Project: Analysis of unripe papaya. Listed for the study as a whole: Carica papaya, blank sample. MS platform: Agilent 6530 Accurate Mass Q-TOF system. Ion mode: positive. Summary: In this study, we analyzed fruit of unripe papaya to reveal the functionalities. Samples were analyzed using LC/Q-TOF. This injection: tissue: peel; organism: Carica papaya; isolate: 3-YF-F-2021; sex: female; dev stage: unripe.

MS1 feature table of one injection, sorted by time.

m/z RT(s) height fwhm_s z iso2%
924.015 2439 2.3e3 18 - -
458.415 2439 1.3e3 4 - -
465.335 2439 1.3e3 13 - -
185.116 2440 2.3e3 15 - -
458.420 2440 1.3e3 8 - -
445.406 2441 2.8e3 16 - -
429.383 2441 1.7e3 12 - -
408.313 2443 1.5e3 6 - -
408.308 2444 2.3e3 6 - -
458.418 2445 1.5e3 12 - -
616.462 2445 1.6e3 34 - -
246.243 2445 1.3e3 10 - -
218.210 2446 1.9e3 16 - -
408.312 2446 1.5e3 1 - -
472.434 2446 2.2e3 19 - -
616.469 2446 1.3e3 2 - -
528.413 2448 1.8e3 17 - -
352.307 2449 1.2e3 19 - -
239.130 2450 1.5e3 9 - -
158.964 2451 2.1e3 7 - -
142.097 2454 1.6e3 6 - -
246.242 2454 1.3e3 9 - -
115.087 2455 2.6e3 10 - -
274.274 2456 1.9e3 5 - -
748.037 2456 1.7e3 20 - -
694.140 2456 2.3e3 21 - -
472.436 2457 1.2e3 16 - -
408.310 2458 2.1e3 5 - -
60.045 2458 2.2e3 17 - -
572.436 2458 1.8e3 54 - -
182.192 2458 1.7e3 1 - -
246.240 2461 1.4e3 2 - -
182.191 2461 2.2e3 2 - -
131.162 2461 1.9e3 7 - -
748.040 2461 1.5e3 4 - -
484.384 2462 2.1e3 30 - -
528.410 2462 2.0e3 67 - -
102.128 2462 2.5e3 15 - -
694.141 2462 1.9e3 13 - -
408.310 2463 1.8e3 4 - -
111.092 2466 1.8e3 13 - -
424.281 2467 1.5e3 9 - -
748.037 2467 1.8e3 8 - -
274.272 2469 2.2e3 10 - -
246.240 2469 1.2e3 2 - -
218.211 2470 1.8e3 17 - -
616.463 2471 1.2e3 25 - -
97.076 2472 1.9e3 14 - -
748.031 2473 1.4e3 1 - -
188.200 2474 3.1e3 11 - -
368.424 2474 2.2e3 15 - -
748.038 2474 1.6e3 3 - -
141.113 2474 1.3e3 14 - -
424.280 2475 1.3e3 6 - -
459.486 2475 1.7e3 7 - -
748.037 2477 1.8e3 2 - -
155.130 2478 1.5e3 5 - -
352.305 2478 1.2e3 4 - -
274.273 2479 2.3e3 11 - -
924.014 2479 2.2e3 20 - -
449.359 2479 2.5e3 34 - -
214.251 2480 2.0e3 11 - -
413.268 2482 1.2e3 7 - -
413.263 2482 1.6e3 2 - -
305.302 2483 2.5e3 12 - -
748.038 2483 1.6e3 7 - -
339.344 2484 1.2e3 8 - -
326.376 2484 2.6e3 3 - -
549.079 2484 1.4e3 9 - -
258.277 2485 1.4e3 8 - -
218.210 2486 1.9e3 11 - -
413.266 2486 1.5e3 6 - -
408.310 2487 2.1e3 14 - -
158.964 2487 1.7e3 20 - -
484.384 2488 1.9e3 43 - -
402.355 2488 1.2e3 4 - -
314.286 2489 1.5e3 2 - -
115.085 2490 1.7e3 9 - -
924.014 2490 2.3e3 15 - -
427.377 2490 1.8e3 12 - -
748.036 2490 1.7e3 6 - -
141.113 2490 1.2e3 13 - -
185.104 2492 1.2e3 8 - -
413.268 2492 1.5e3 9 - -
239.129 2492 1.4e3 8 - -
368.424 2493 2.5e3 24 - -
102.087 2494 1.4e3 5 - -
444.392 2495 1.3e3 6 - -
396.331 2495 1.9e3 41 - -
402.357 2496 1.7e3 10 - -
427.377 2496 1.6e3 9 - -
572.436 2496 1.5e3 9 - -
215.125 2496 2.3e3 33 - -
230.247 2496 1.7e3 5 - -
341.395 2496 1.5e3 5 - -
440.357 2497 1.9e3 41 - -
396.335 2497 1.2e3 2 - -
314.284 2498 2.1e3 10 - -
218.210 2498 1.5e3 8 - -
102.083 2499 1.3e3 3 - -
246.241 2499 1.3e3 6 - -
182.960 2499 1.2e3 2 - -
748.039 2500 1.7e3 7 - -
239.130 2500 1.5e3 5 - -
391.284 2503 1.7e3 22 - -
274.274 2503 1.7e3 4 - -
230.247 2504 1.4e3 3 - -
218.213 2504 1.2e3 3 - -
408.308 2504 2.0e3 20 - -
246.241 2505 1.3e3 20 - -
352.303 2506 1.3e3 5 - -
218.210 2506 1.7e3 14 - -
572.433 2506 1.7e3 1 - -
158.081 2506 1.3e3 10 - -
616.457 2506 1.3e3 3 - -
391.285 2506 1.6e3 3 - -
185.100 2507 1.8e3 2 - -
391.284 2507 1.5e3 33 - -
924.014 2508 2.4e3 20 - -
572.435 2508 1.4e3 21 - -
141.112 2509 1.5e3 15 - -
163.131 2509 1.3e3 3 - -
114.091 2509 1.3e3 15 - -
274.273 2509 1.9e3 19 - -
528.414 2510 1.4e3 2 - -
616.462 2510 1.3e3 36 - -
239.128 2511 1.8e3 10 - -
158.965 2511 1.5e3 13 - -
284.329 2511 1.5e3 5 - -
430.386 2511 1.2e3 3 - -
185.099 2512 1.9e3 4 - -
102.087 2513 1.4e3 11 - -
694.141 2514 2.1e3 20 - -
98.061 2515 1.9e3 22 - -
748.037 2515 1.6e3 20 - -
338.339 2515 1.5e3 3 - -
239.132 2516 1.8e3 4 - -
475.352 2517 2.5e3 13 - -
215.124 2517 1.7e3 11 - -
238.180 2518 2.6e3 14 - -
185.098 2519 1.5e3 1 - -
218.210 2520 1.2e3 3 - -
141.948 2522 1.2e3 3 - -
528.406 2524 1.3e3 5 - -
144.982 2524 1.2e3 25 - -
238.182 2524 1.7e3 3 - -
239.131 2524 2.2e3 6 - -
748.035 2525 1.4e3 8 - -
338.338 2525 1.3e3 3 - -
694.143 2526 1.5e3 2 - -
694.141 2526 1.9e3 19 - -
218.211 2527 1.4e3 5 - -
158.083 2528 1.6e3 3 - -
228.196 2530 1.5e3 18 - -
239.131 2530 1.9e3 2 - -
396.329 2531 1.2e3 2 - -
158.081 2531 2.6e3 22 - -
383.330 2532 2.2e3 17 - -
138.971 2532 2.0e3 8 - -
193.142 2532 1.2e3 17 - -
163.075 2532 2.3e3 33 - -
239.128 2532 1.9e3 14 - -
141.945 2533 1.5e3 4 - -
338.341 2533 1.6e3 13 - -
158.964 2534 1.2e3 9 - -
924.015 2535 2.6e3 20 - -
185.094 2535 2.3e3 11 - -
748.042 2536 1.3e3 6 - -
748.036 2537 1.5e3 10 - -
218.210 2537 1.4e3 15 - -
274.273 2537 1.5e3 20 - -
114.091 2538 1.5e3 39 - -
99.925 2540 1.3e3 20 - -
224.988 2541 1.5e3 15 - -
239.132 2541 1.6e3 1 - -
354.931 2542 1.8e3 8 - -
215.125 2543 1.2e3 17 - -
158.966 2543 1.3e3 6 - -
99.925 2544 1.8e3 14 - -
163.131 2544 1.2e3 14 - -
141.952 2544 2.5e3 11 - -
354.933 2544 1.6e3 3 - -
313.905 2545 3.0e3 22 - -
238.181 2545 1.7e3 5 - -
224.988 2545 1.9e3 3 - -
185.095 2545 2.0e3 11 - -
183.962 2546 2.2e3 6 - -
238.182 2547 1.8e3 4 - -
239.127 2547 1.8e3 6 - -
261.109 2548 3.0e3 21 - -
218.211 2548 1.2e3 4 - -
224.990 2548 1.2e3 3 - -
274.273 2549 1.3e3 9 - -
354.929 2549 1.5e3 3 - -
748.038 2551 1.5e3 20 - -
140.962 2551 1.6e3 2 - -
141.956 2552 2.9e3 6 - -
140.958 2552 1.3e3 13 - -
408.307 2554 1.5e3 9 - -
924.015 2555 2.4e3 20 - -
